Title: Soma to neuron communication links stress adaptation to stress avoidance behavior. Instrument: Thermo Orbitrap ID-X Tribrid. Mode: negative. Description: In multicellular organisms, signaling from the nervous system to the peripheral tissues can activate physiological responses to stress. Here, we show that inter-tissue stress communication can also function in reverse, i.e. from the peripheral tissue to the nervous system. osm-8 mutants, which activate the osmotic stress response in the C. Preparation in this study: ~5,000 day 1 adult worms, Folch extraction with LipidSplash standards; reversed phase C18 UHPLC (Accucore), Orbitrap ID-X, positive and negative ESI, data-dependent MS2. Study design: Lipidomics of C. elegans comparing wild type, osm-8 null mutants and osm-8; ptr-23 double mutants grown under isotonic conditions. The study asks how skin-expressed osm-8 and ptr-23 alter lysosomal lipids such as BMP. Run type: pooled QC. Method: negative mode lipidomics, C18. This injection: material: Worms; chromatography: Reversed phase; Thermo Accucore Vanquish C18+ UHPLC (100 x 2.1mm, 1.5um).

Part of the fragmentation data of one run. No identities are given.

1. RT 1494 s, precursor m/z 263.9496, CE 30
52.4453;999 90.5995;846 155.0784;852 216.7088;956 257.3310;896

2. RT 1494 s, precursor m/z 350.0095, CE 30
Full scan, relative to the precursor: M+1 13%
59.0139;661 59.9388;247 68.9379;190 103.9490;166 105.9468;187 121.0296;999

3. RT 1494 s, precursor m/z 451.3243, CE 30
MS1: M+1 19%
61.9883;74 64.9655;67 74.9532;71 121.0294;999 141.0170;84 143.9917;82 146.9659;121 206.0071;159

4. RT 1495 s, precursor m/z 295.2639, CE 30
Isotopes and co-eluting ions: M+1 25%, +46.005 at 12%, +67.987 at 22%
59.0141;233 295.2639;999

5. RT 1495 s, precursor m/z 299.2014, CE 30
57.9343;223 59.0139;519 83.0076;192 217.0038;732 299.2000;999

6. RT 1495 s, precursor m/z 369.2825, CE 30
59.0139;799 61.9884;639 99.0086;484 119.9477;317 141.0175;495 146.9662;339 201.0749;267 287.9963;484
369.2833;999

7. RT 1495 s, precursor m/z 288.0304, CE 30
59.0139;999 203.9730;147 227.9730;169 228.9805;45

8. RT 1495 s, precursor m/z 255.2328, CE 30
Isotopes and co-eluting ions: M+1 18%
255.1616;6 255.2046;24 255.2329;999 255.2872;6 255.3032;6

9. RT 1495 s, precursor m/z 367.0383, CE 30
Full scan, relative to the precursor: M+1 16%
121.0292;999 141.0173;187 203.0333;479 274.8195;72 284.2682;244

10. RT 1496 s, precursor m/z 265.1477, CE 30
103.8807;96 121.0294;999 223.8828;97 265.1484;244

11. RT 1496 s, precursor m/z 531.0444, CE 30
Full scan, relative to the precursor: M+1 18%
68.9312;253 121.0296;358 130.8440;254 141.0169;543 203.0330;999 206.7845;235

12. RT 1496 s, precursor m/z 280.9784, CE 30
116.9724;999
